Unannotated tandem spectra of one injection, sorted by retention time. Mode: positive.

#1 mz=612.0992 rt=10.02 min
BEGIN PEAKS
115.0805 : 41
117.0954 : 73
175.1368 : 58
313.2006 : 47
361.2228 : 66
366.2336 : 53
371.2436 : 41
380.2491 : 63
389.2526 : 90
395.2545 : 81
409.2688 : 67
419.2635 : 83
424.2762 : 93
424.7766 : 39
433.2799 : 38
438.2892 : 46
447.2948 : 100
453.2962 : 97
453.7984 : 41
467.3112 : 43
477.3047 : 61
482.3158 : 82
482.8211 : 38
505.3355 : 63
511.3389 : 52
609.3977 : 48
609.6521 : 75
609.8998 : 44
END PEAKS

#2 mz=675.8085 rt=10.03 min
BEGIN PEAKS
99.0853 : 38
117.0952 : 100
133.0899 : 57
151.0892 : 41
157.1263 : 51
175.1364 : 78
177.1163 : 37
381.2387 : 42
389.2549 : 48
403.2514 : 53
409.2687 : 47
410.2586 : 39
432.2741 : 65
433.2782 : 38
438.2920 : 38
439.2827 : 40
447.2925 : 57
461.2921 : 76
490.3151 : 40
497.3228 : 37
505.3362 : 51
519.3347 : 53
548.3573 : 37
619.4158 : 53
619.7511 : 44
673.1113 : 36
673.4490 : 48
673.7781 : 44
END PEAKS

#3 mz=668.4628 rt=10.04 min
BEGIN PEAKS
87.0489 : 55
89.0646 : 25
99.0849 : 42
108.0901 : 69
115.0793 : 65
117.0955 : 100
133.0904 : 27
157.1275 : 54
175.1370 : 72
186.1272 : 26
233.1798 : 43
319.1767 : 25
377.2187 : 34
389.2519 : 50
405.2502 : 25
419.2622 : 27
424.2680 : 25
433.2829 : 29
435.2578 : 43
447.2942 : 49
493.3003 : 37
505.3384 : 55
551.3424 : 29
563.3775 : 41
609.3859 : 25
621.4164 : 37
623.3988 : 25
665.4398 : 31
END PEAKS

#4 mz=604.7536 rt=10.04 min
BEGIN PEAKS
87.0488 : 67
99.0846 : 51
108.0899 : 67
115.0800 : 74
117.0954 : 100
137.1123 : 34
157.1276 : 45
166.1310 : 31
175.1370 : 78
233.1775 : 34
313.2034 : 35
375.2365 : 37
389.2519 : 68
419.2624 : 46
433.2800 : 58
447.2982 : 94
505.3346 : 70
549.3603 : 31
563.3792 : 47
END PEAKS

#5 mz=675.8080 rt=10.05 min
BEGIN PEAKS
115.0793 : 44
117.0955 : 100
133.0902 : 39
151.0893 : 49
157.1258 : 34
175.1370 : 64
233.1777 : 34
313.2011 : 39
319.1769 : 41
374.2331 : 56
377.2172 : 60
380.2485 : 44
389.2531 : 64
403.2523 : 66
409.2691 : 50
432.2723 : 88
433.2778 : 37
435.2572 : 40
438.2908 : 46
439.2807 : 36
447.2943 : 86
461.2952 : 78
490.3156 : 68
505.3342 : 43
519.3375 : 49
548.3596 : 42
619.4183 : 37
673.4481 : 46
END PEAKS

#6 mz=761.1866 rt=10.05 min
BEGIN PEAKS
87.0490 : 1
89.0660 : 1
99.0851 : 1
115.0804 : 1
117.0950 : 1
133.0893 : 1
157.1262 : 2
175.1355 : 1
177.1167 : 1
233.1786 : 1
395.2470 : 1
505.3385 : 1
519.3299 : 1
682.7942 : 1
683.1288 : 1
683.4561 : 1
697.4557 : 1
706.7984 : 1
707.1322 : 1
707.4653 : 1
712.1447 : 1
712.4772 : 1
746.1651 : 1
746.5005 : 1
753.4959 : 1
755.4756 : 1
757.5006 : 1
761.1766 : 100
END PEAKS

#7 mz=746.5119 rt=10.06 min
BEGIN PEAKS
89.0644 : 1
99.0849 : 1
115.0793 : 1
117.0955 : 2
133.0896 : 2
157.1251 : 1
175.1373 : 1
177.1153 : 1
233.1780 : 1
388.2492 : 1
410.2610 : 1
417.2646 : 1
477.3066 : 1
555.3596 : 1
668.4478 : 1
681.4413 : 1
683.4658 : 1
692.1281 : 1
692.4613 : 1
692.7917 : 1
695.4536 : 1
697.4627 : 1
697.8068 : 1
698.1384 : 1
726.8143 : 1
739.4865 : 1
744.1617 : 1
746.5022 : 100
END PEAKS

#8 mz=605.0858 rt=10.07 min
BEGIN PEAKS
99.0848 : 1
108.0913 : 1
117.0954 : 1
175.1367 : 1
331.2106 : 1
389.2551 : 1
402.2576 : 1
433.2798 : 1
447.2936 : 1
491.3195 : 1
505.3394 : 1
549.3622 : 1
563.3801 : 1
603.4189 : 1
605.0780 : 100
END PEAKS

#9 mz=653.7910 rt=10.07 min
BEGIN PEAKS
87.0497 : 65
99.0854 : 48
108.0905 : 59
115.0792 : 61
117.0958 : 100
133.0907 : 24
137.1116 : 34
157.1259 : 77
166.1312 : 29
175.1363 : 75
233.1788 : 46
331.2125 : 24
333.1882 : 22
361.2211 : 26
371.2414 : 24
389.2537 : 65
391.2331 : 32
405.2484 : 30
419.2616 : 23
433.2789 : 31
447.2961 : 52
449.2748 : 37
463.2892 : 28
505.3343 : 43
563.3784 : 50
621.4218 : 49
623.4017 : 23
651.4316 : 22
END PEAKS

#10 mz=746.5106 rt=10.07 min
BEGIN PEAKS
87.0488 : 1
99.0846 : 1
115.0791 : 1
117.0952 : 1
133.0903 : 1
157.1280 : 1
175.1363 : 1
233.1793 : 1
405.2463 : 1
419.2621 : 1
424.2714 : 1
439.2774 : 1
446.2878 : 1
468.3019 : 1
512.3281 : 1
593.3889 : 1
637.4168 : 1
668.1141 : 1
668.4482 : 1
692.1251 : 1
692.4559 : 1
692.7895 : 1
697.4668 : 1
731.4933 : 1
731.8328 : 1
742.8323 : 1
743.5158 : 1
746.5018 : 100
END PEAKS

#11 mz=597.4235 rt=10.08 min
BEGIN PEAKS
117.0959 : 72
175.1367 : 44
313.2002 : 45
344.2188 : 28
351.2265 : 40
371.2451 : 32
373.2397 : 58
375.2372 : 52
380.2474 : 62
389.2532 : 84
402.2633 : 77
402.7620 : 26
409.2699 : 57
409.7719 : 29
431.2829 : 68
431.7815 : 34
433.2781 : 82
438.2892 : 74
447.2943 : 100
460.3058 : 72
460.8070 : 43
467.3106 : 28
489.3226 : 38
491.3190 : 44
496.3353 : 37
505.3371 : 51
549.3652 : 29
563.3801 : 36
END PEAKS

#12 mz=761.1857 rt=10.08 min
BEGIN PEAKS
87.0492 : 1
89.0656 : 1
99.0852 : 1
115.0789 : 1
117.0959 : 2
133.0904 : 1
144.0794 : 1
157.1264 : 1
175.1368 : 1
389.2487 : 1
404.2384 : 1
447.2892 : 1
505.3313 : 1
563.3781 : 1
607.4023 : 1
621.4146 : 1
679.4589 : 1
682.7889 : 1
683.1274 : 1
723.4831 : 1
727.4588 : 1
731.4915 : 1
731.8220 : 1
746.1631 : 1
746.5062 : 2
746.8281 : 1
758.1612 : 1
761.1770 : 100
END PEAKS

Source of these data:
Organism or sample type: Mus musculus
MS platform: impact
Health: Chagas disease (infected)
Time: day 90 post-infection
Extract: 50% methanol
Treatment: Trypanosoma cruzi infection (CL+Luc)
Method: LC-MS C18 positive ESI, maXis Impact
Infection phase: post
Material: feces
Latitude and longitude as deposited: 32.84 N, 117.26 W
